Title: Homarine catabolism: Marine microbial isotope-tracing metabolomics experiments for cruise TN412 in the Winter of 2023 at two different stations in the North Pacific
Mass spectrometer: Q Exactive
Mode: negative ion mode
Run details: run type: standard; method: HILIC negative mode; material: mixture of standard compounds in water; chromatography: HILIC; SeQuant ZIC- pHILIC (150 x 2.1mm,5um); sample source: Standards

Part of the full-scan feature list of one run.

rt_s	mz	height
860	76.990	4.9e5
861	208.950	7.3e4
866	222.930	6.0e4
868	101.023	1.5e5
869	61.017	2.8e5
871	109.040	5.0e5
871	107.035	4.2e5
871	91.029	3.4e5
871	61.001	2.6e5
871	132.056	2.6e5
871	65.013	2.5e5
871	91.021	2.3e5
871	68.013	1.8e5
871	148.051	1.4e5
871	82.029	1.3e5
871	134.035	1.3e5
871	121.051	1.3e5
871	163.062	1.2e5
871	131.035	1.1e5
871	150.066	1.1e5
871	123.055	1.1e5
871	157.051	9.1e4
871	96.056	6.2e4
871	97.040	6.0e4
872	362.051	3.3e5
874	61.027	7.0e4
875	132.056	2.9e5
875	145.051	1.7e5
875	105.045	1.6e5
875	130.040	1.4e5
875	118.040	1.2e5
875	90.009	1.1e5
875	159.067	9.0e4
875	110.035	8.0e4
875	93.008	7.7e4
879	259.023	4.5e5
879	61.027	6.2e4
880	61.017	3.0e5
881	141.001	8.7e4
881	309.507	6.9e4
881	284.918	6.3e4
881	61.036	6.1e4
882	109.040	4.6e5
882	107.035	3.2e5
882	65.013	3.1e5
882	92.024	2.2e5
882	68.013	2.2e5
882	82.029	1.6e5
882	226.927	1.4e5
882	81.045	1.4e5
882	136.051	1.3e5
882	71.013	1.3e5
882	120.056	1.2e5
882	122.035	1.1e5
882	114.925	9.6e4
882	228.924	6.6e4
883	742.069	1.4e5
883	190.940	7.6e4
884	527.958	1.2e5
884	263.475	8.3e4
890	115.075	2.1e5
891	75.993	4.5e5
892	61.036	7.5e4
894	61.001	2.0e5
896	61.017	2.3e5
897	156.000	5.9e4
899	115.075	1.8e5
906	191.019	3.0e5
906	305.069	8.6e4
907	103.998	2.5e5
908	611.146	2.5e5
908	344.041	1.7e5
908	212.989	9.0e4
909	689.088	2.0e5
910	87.044	2.9e5
910	355.025	6.1e4
911	131.035	1.3e5
911	137.940	1.1e5
911	198.078	6.7e4
911	160.051	5.8e4
911	119.024	5.7e4
912	79.956	2.5e5
913	103.998	2.2e5
913	101.060	1.8e5
914	178.950	1.1e5
915	136.939	3.3e5
915	344.542	5.6e4
916	61.017	2.9e5
916	98.955	2.1e5
916	90.009	1.1e5
916	138.937	6.4e4
916	146.071	5.9e4
917	132.056	4.1e5
917	121.051	2.1e5
917	163.062	2.1e5
917	194.930	1.4e5
917	152.917	9.4e4
917	138.066	8.7e4
917	93.008	8.6e4
917	108.019	8.6e4
917	144.056	7.8e4
920	66.008	1.4e5
920	107.024	1.1e5
920	252.921	6.6e4
921	65.013	3.1e5
921	68.013	2.7e5
921	82.040	2.0e5
921	136.051	1.7e5
921	110.035	1.5e5
921	124.051	1.1e5
921	147.067	1.1e5
921	65.997	9.7e4
921	186.078	9.7e4
921	210.908	9.0e4
921	97.040	7.6e4
921	96.056	6.8e4
921	99.019	6.3e4
922	109.040	5.9e5
922	91.029	4.5e5
922	145.051	2.7e5
922	92.024	2.3e5
922	105.045	2.2e5
922	131.035	1.9e5
922	120.056	1.9e5
922	122.035	1.8e5
922	134.035	1.8e5
922	148.051	1.7e5
922	82.029	1.6e5
922	118.040	1.6e5
922	123.055	1.5e5
922	130.040	1.4e5
922	95.024	1.3e5
922	61.002	1.3e5
922	133.051	1.2e5
922	157.051	1.2e5
922	150.066	1.1e5
922	159.067	1.1e5
922	171.067	1.1e5
922	111.055	9.7e4
922	129.091	9.6e4
922	121.040	9.6e4
922	175.062	8.7e4
922	162.067	7.8e4
922	149.046	6.9e4
922	137.035	6.6e4
922	67.029	5.5e4
922	111.019	5.8e4
923	81.045	1.3e5
929	61.017	3.1e5
929	61.002	1.7e5
930	214.080	1.2e5
933	69.008	5.5e4
943	61.002	2.1e5
947	61.017	2.6e5
951	106.040	4.7e5
951	76.990	4.4e5
952	61.036	6.8e4
953	135.944	2.5e5
953	61.027	6.2e4
956	166.965	1.7e5
956	61.017	1.4e5
956	311.897	5.6e4
963	76.990	4.3e5
963	61.003	8.9e4
967	213.074	1.5e5
974	214.080	1.4e5
974	90.009	5.9e4
974	120.056	8.5e4
975	61.017	1.4e5
975	237.871	6.6e4
976	240.871	8.7e4
977	234.872	7.2e4
977	238.870	6.6e4
980	107.035	3.4e5
980	83.024	3.2e5
980	109.040	2.4e5
980	91.029	2.1e5
980	132.056	1.4e5
980	68.013	1.1e5
980	145.051	9.9e4
980	105.045	9.9e4
980	92.024	9.8e4
980	148.051	8.8e4
980	163.062	8.1e4
980	82.029	8.0e4
980	134.035	7.7e4
980	81.045	7.7e4
980	131.035	7.6e4
980	118.040	7.5e4
980	130.040	6.4e4
980	122.035	6.3e4
980	123.055	6.3e4
980	157.051	5.9e4
984	61.002	1.7e5
986	61.027	6.8e4
986	61.017	2.6e5
986	141.001	7.9e4
997	83.024	5.9e5
997	109.040	4.1e5
997	61.017	3.1e5
997	91.029	2.9e5
997	68.013	2.3e5
997	107.035	2.2e5
997	65.013	2.1e5
997	132.056	1.6e5
997	92.024	1.5e5
997	82.029	1.3e5
997	148.051	1.1e5
997	145.051	1.1e5
997	123.055	1.0e5
997	136.051	9.9e4
997	81.045	9.8e4
997	134.035	9.1e4
997	133.051	6.6e4
997	163.062	6.5e4
997	121.040	5.6e4
998	76.990	4.9e5
999	128.071	8.8e4
999	187.145	7.7e4
999	61.036	6.0e4
1000	194.905	9.4e4
1000	249.146	6.6e4
1001	75.993	4.0e5
1001	99.925	5.8e4
1007	109.040	3.0e5
1007	107.035	2.2e5
1007	92.024	1.1e5
1007	132.056	1.0e5
1007	120.056	1.0e5
1007	136.051	8.4e4
1007	110.035	7.9e4
1007	130.040	6.0e4
1016	115.075	1.8e5
1016	143.107	1.3e5
1017	114.933	9.6e4
1020	61.036	5.8e4
1023	91.029	5.0e5
1023	132.056	3.5e5
1023	120.056	2.0e5
1023	92.024	2.0e5
1023	145.051	1.9e5
1023	136.051	1.8e5
1023	131.035	1.7e5
1023	122.035	1.6e5
1023	121.051	1.6e5
1023	118.040	1.6e5
1023	130.040	1.5e5
1023	150.066	1.4e5
1023	134.035	1.4e5
1023	90.009	1.2e5
1023	110.035	1.1e5
1023	171.067	9.4e4
1023	159.067	8.4e4
1023	125.035	6.5e4
1023	256.947	6.2e4
1024	76.990	4.2e5
1024	214.080	1.4e5
1024	157.051	1.0e5
1024	146.071	6.4e4
1024	61.017	1.9e5
1026	61.001	2.5e5
1027	250.922	5.7e4
1028	61.017	3.8e5
1028	82.029	1.5e5
1028	125.035	6.6e4
1029	123.055	1.2e5
1030	68.013	2.5e5
1030	108.019	7.6e4
1030	175.062	7.3e4
1030	186.078	6.8e4
1033	174.940	9.9e4
1034	141.001	9.3e4
1034	138.066	7.2e4
1034	189.078	5.6e4
1035	148.051	1.7e5
1037	89.013	6.3e4
1039	157.011	5.6e4
1041	115.075	2.1e5
1041	117.928	1.8e5
1042	61.017	1.8e5
1045	61.027	7.0e4
1052	83.024	5.7e5
1056	107.035	5.4e5
1056	99.925	6.0e4
1056	173.046	5.8e4
1058	136.051	2.1e5
1063	120.056	1.9e5
1063	130.040	1.8e5
1063	61.987	5.9e5
1063	101.060	1.6e5
1071	121.051	3.5e5
1072	134.035	6.1e5
1072	122.035	5.8e5
1072	163.062	5.7e5
1072	82.029	5.2e5
1072	90.009	4.9e5
1072	118.040	4.8e5
1072	130.040	4.7e5
1072	133.051	4.3e5
1072	150.066	4.2e5
1072	95.024	3.9e5
1072	175.062	3.7e5
1072	157.051	3.6e5
1072	159.067	3.6e5
1072	171.067	3.5e5
1072	147.067	3.2e5
1072	110.035	3.2e5
1072	93.008	3.1e5
1072	121.040	2.8e5
1072	116.024	2.5e5
1072	189.078	2.5e5
1072	149.046	2.5e5
1072	119.024	2.2e5
1072	186.078	2.2e5
1072	144.056	2.2e5
1072	111.055	2.1e5
1072	133.040	2.1e5
1072	187.062	2.0e5
1072	146.071	2.0e5
1072	160.051	2.0e5
1072	96.056	1.9e5
1072	89.013	1.8e5
1072	161.046	1.8e5
1072	67.029	1.8e5
1072	146.035	1.7e5
1072	111.019	1.6e5
1072	137.035	1.6e5
1072	172.062	1.6e5
1072	152.046	1.5e5
1072	198.078	1.4e5
1072	173.083	1.4e5
1072	123.019	1.3e5
1072	202.073	1.3e5
1072	164.046	1.3e5
1072	135.030	1.3e5
1072	119.060	1.2e5
1072	190.073	1.2e5
1072	120.019	1.2e5
1072	134.071	1.2e5
1072	108.056	1.2e5
1072	104.024	1.2e5
1072	84.019	1.2e5
1072	98.035	1.1e5
1072	158.046	1.1e5
1072	140.046	1.1e5
1072	184.062	1.1e5
1072	113.035	1.1e5
1072	166.062	1.0e5
1072	147.030	1.0e5
1072	178.062	1.0e5
1072	156.056	9.9e4
1072	150.030	9.6e4
1072	135.067	9.2e4
1072	164.082	9.2e4
1072	174.078	9.1e4
1072	151.062	8.9e4
1072	191.057	8.6e4
1072	137.046	8.4e4
1072	117.045	8.3e4
1072	142.040	8.2e4
1072	203.093	8.1e4
1072	188.057	8.1e4
1072	225.089	8.1e4
1072	200.057	7.2e4
1072	112.039	7.0e4
1072	149.035	6.8e4
1072	193.073	6.6e4
1072	158.035	6.4e4
1072	100.003	5.7e4
1072	154.061	5.6e4
1073	123.055	3.2e5
1073	76.987	2.3e5
1073	177.078	1.8e5
1073	135.055	1.5e5
1073	94.029	1.1e5
1073	228.089	9.0e4
1073	138.030	8.6e4
1074	66.009	5.2e5
1074	81.045	4.6e5
1074	76.990	4.6e5
1074	107.024	4.2e5
1074	82.040	4.1e5
1074	65.997	3.5e5
1074	124.051	3.4e5
1074	108.019	3.1e5
1074	61.017	3.0e5
1074	162.067	2.9e5
1074	86.024	2.3e5
1074	125.035	2.2e5
1074	97.040	2.1e5
1074	98.024	2.1e5
1074	138.066	2.0e5
1074	69.008	2.0e5
1074	99.019	1.9e5
1074	74.024	1.6e5
1074	216.089	1.2e5
1074	139.050	1.1e5
1074	127.050	1.1e5
1074	114.019	1.0e5
1074	165.077	9.4e4
